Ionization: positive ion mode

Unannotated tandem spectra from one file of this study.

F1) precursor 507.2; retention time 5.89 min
vs, >60%: 458.8 221.5 220.1 198.1 130.1 81.7 81.6 60.8 60.0 59.4 51.0.

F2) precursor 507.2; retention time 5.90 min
vs, >60%: 507.2 270.1 215.3. m, 5-25%: 427.4 392.4 304.2 271.0 118.5 52.1.

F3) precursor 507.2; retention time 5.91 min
vs, >60%: 215.3. s, 25-60%: 507.2. m, 5-25%: 304.2 302.8 277.5 270.1 233.2 115.1 110.4 104.9 75.1 69.6.

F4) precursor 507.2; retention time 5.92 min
vs, >60%: 324.4 247.0 234.8 220.1 211.0 173.7 139.1 115.5 72.8 66.3. s, 25-60%: 132.8 88.8 74.8 51.5.

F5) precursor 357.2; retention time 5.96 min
vs, >60%: 257.2. s, 25-60%: 217.2 189.2 175.1 133.1 123.0 121.1 119.1. m, 5-25%: 175.1 157.1 147.1 125.1 95.1 69.1.

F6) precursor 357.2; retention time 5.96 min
vs, >60%: 133.1 121.1 119.1. s, 25-60%: 189.2 175.1 147.1 107.1 105.1 95.1 93.1 69.1 55.1. m, 5-25%: 157.1 81.1.

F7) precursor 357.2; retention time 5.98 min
vs, >60%: 257.2. s, 25-60%: 217.2 189.2 175.1 123.0 121.1 119.1. m, 5-25%: 175.1 157.1 147.1 133.1 107.1 95.1 69.1.

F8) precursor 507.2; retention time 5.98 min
vs, >60%: 416.1 259.0 220.1 161.4. s, 25-60%: 120.6 69.6 59.5 55.5 51.9.

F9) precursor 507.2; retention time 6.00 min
vs, >60%: 343.4 336.1 285.1 249.6 220.1 152.4 100.0 69.5 62.6 60.3.

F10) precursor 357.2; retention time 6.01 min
vs, >60%: 133.1 119.1 105.1. s, 25-60%: 107.1 95.1 93.1 69.1 55.1. m, 5-25%: 147.1 121.1 91.1 81.1 79.1 67.1.

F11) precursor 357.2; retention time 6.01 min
vs, >60%: 257.2. s, 25-60%: 175.1 123.0 121.1 119.1. m, 5-25%: 217.2 189.2 157.1 149.1 147.1 133.1 95.1 83.1 69.1.

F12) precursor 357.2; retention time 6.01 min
vs, >60%: 133.1 121.1 119.1. s, 25-60%: 189.2 175.1 147.1 107.1 105.1 95.1 93.1 69.1 55.1. m, 5-25%: 157.1 81.1.

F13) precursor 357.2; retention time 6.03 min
vs, >60%: 119.1. s, 25-60%: 133.1 105.1 93.1 81.1 57.0 55.1. m, 5-25%: 220.1 145.0 121.1 107.1 91.1 69.1 67.1.

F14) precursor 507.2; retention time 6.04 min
vs, >60%: 205.0. m, 5-25%: 350.5 221.6 164.2 117.0 107.3 81.9 64.2 60.1 57.3.

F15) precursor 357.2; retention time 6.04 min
vs, >60%: 119.1 57.0. s, 25-60%: 133.1 121.1 95.1 69.1. m, 5-25%: 175.1 157.1 125.1 107.1 105.1 93.1 81.1 64.7.

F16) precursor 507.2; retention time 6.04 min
vs, >60%: 457.4 220.1 168.7 162.2 143.4 90.7. s, 25-60%: 167.7 55.2 51.3.

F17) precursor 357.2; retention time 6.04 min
vs, >60%: 257.2 216.6 57.0. s, 25-60%: 189.2 121.1 119.1. m, 5-25%: 304.3 175.1 133.1 125.1 123.0 107.1 95.0 69.1.

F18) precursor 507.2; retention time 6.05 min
vs, >60%: 205.0 152.7. s, 25-60%: 220.2 199.5 172.6 72.3 70.7 59.8 56.0.

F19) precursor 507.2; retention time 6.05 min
vs, >60%: 215.3 205.0. s, 25-60%: 215.3. m, 5-25%: 480.5 279.1 207.4 199.4 172.1 152.8 110.0 92.3 65.5 65.2.

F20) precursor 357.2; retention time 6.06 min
vs, >60%: 119.1 57.0. s, 25-60%: 133.1 105.1 93.1 55.1. m, 5-25%: 327.5 220.1 114.9 107.1 95.1 91.1 81.1 69.1.

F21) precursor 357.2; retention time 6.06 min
vs, >60%: 257.2 216.6 57.0. m, 5-25%: 285.0 238.4 189.2 165.0 163.5 155.4 127.4 121.1 119.1 51.3.

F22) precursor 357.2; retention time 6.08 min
vs, >60%: 133.1 119.1. s, 25-60%: 93.1 81.1. m, 5-25%: 220.1 121.1 111.0 107.1 105.1 101.1 91.1 84.1 69.1 57.0.

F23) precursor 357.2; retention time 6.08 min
vs, >60%: 257.1 216.0. s, 25-60%: 217.2 189.2 123.0 121.1. m, 5-25%: 289.4 285.0 175.1 171.6 147.1 134.9 119.1 68.9.

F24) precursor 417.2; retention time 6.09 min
vs, >60%: 125.0 83.6 62.3.

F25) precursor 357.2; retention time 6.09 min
vs, >60%: 119.1. s, 25-60%: 133.1 69.1. m, 5-25%: 189.2 176.2 175.1 161.1 135.1 121.1 107.1 105.1 97.9 95.1 93.1.

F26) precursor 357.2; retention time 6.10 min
vs, >60%: 257.2. s, 25-60%: 216.6 216.5 119.1. m, 5-25%: 324.0 262.0 228.9 123.0 74.3 67.5 66.0.

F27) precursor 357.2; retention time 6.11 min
vs, >60%: 133.1 119.1. s, 25-60%: 218.4 175.1 156.9 121.1 119.7 109.5 107.0 53.9.

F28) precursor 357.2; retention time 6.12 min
vs, >60%: 257.2 216.5. s, 25-60%: 123.0. m, 5-25%: 343.2 304.3 291.8 217.2 205.9 166.5 132.4 123.6 119.1 69.1.

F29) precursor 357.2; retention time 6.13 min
vs, >60%: 313.4 220.1 185.2 121.2 119.1 94.1 52.4. s, 25-60%: 135.5 75.0.

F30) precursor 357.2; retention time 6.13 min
vs, >60%: 216.6. s, 25-60%: 257.2. m, 5-25%: 305.0 304.3 285.0 111.1 88.7 84.7 71.5 69.1 69.1 56.8 52.6 52.3.

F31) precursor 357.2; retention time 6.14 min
vs, >60%: 341.9 326.8 253.7 220.1 157.1 133.1 119.1 101.9 69.1 60.5 54.0. s, 25-60%: 217.9 87.1.

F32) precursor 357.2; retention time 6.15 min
vs, >60%: 350.6 258.9 119.1 105.1. s, 25-60%: 307.3 302.7 263.1 261.9 230.4 103.8 73.1 66.2 54.5 54.1.

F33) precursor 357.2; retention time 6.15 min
vs, >60%: 257.2 216.6. s, 25-60%: 357.1 285.0. m, 5-25%: 119.1 117.4 107.0 81.4 64.9 53.1.

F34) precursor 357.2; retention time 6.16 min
vs, >60%: 119.1. s, 25-60%: 274.9 220.1 160.0 105.1 96.1 91.0 90.4 73.5 63.9 62.1. m, 5-25%: 160.0 57.1.

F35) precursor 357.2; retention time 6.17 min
vs, >60%: 216.5. s, 25-60%: 304.2 285.0 257.2. m, 5-25%: 253.8 206.4 140.6 129.7 125.0 80.4.

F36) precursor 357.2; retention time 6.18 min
vs, >60%: 221.5 220.1 202.9 130.7 119.1 99.0 93.1 76.1 68.1 66.6 65.7.

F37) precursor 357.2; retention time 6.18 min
vs, >60%: 285.0. s, 25-60%: 167.5 143.7 119.1 101.6 92.3 89.0 85.0 62.7 55.1. m, 5-25%: 166.1.

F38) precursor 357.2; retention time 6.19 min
vs, >60%: 285.0 216.5. s, 25-60%: 308.4 257.2 137.5 121.1 97.8 86.1.

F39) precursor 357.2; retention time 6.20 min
vs, >60%: 285.0 216.6. s, 25-60%: 257.2. m, 5-25%: 301.7 237.5 165.6 107.1 105.4 82.3 72.7 70.9 67.6.

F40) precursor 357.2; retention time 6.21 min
vs, >60%: 285.0 244.1 229.2 182.3 63.4 56.9. s, 25-60%: 190.9 155.0 65.0.

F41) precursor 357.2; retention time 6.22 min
vs, >60%: 285.0 216.6. m, 5-25%: 214.3 80.3 68.9 68.6 64.6.

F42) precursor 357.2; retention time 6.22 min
vs, >60%: 354.7 251.0 154.9 142.6 137.6 133.1 105.1 96.8 87.9 76.7 63.6.

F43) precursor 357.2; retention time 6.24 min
vs, >60%: 285.0 216.6. s, 25-60%: 330.5 305.7 299.1 296.2 216.5 189.2 169.6 102.5 76.8 61.8. m, 5-25%: 127.4 121.1.

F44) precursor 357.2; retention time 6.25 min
vs, >60%: 324.3 231.9 220.1 159.5 86.7 82.5 72.8 69.1 60.7 52.4. s, 25-60%: 77.3 72.8.

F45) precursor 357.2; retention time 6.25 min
vs, >60%: 216.6. s, 25-60%: 325.5 304.3 285.0 257.1 148.2. m, 5-25%: 251.2 188.5 134.7 116.7 116.7 103.5 65.8.

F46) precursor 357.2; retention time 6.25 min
vs, >60%: 285.0 250.3 220.1 169.6. s, 25-60%: 336.7 326.0 116.8 89.2 84.6 57.4.

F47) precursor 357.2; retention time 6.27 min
vs, >60%: 285.0 216.5. s, 25-60%: 216.6 204.2 202.5 105.0 75.1 52.2. m, 5-25%: 115.1 60.7.

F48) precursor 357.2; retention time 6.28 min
vs, >60%: 285.0. s, 25-60%: 220.1. m, 5-25%: 336.3 303.2 289.3 203.0 202.2 82.9 76.0 62.4.

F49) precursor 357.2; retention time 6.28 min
vs, >60%: 220.1 146.1 131.1.
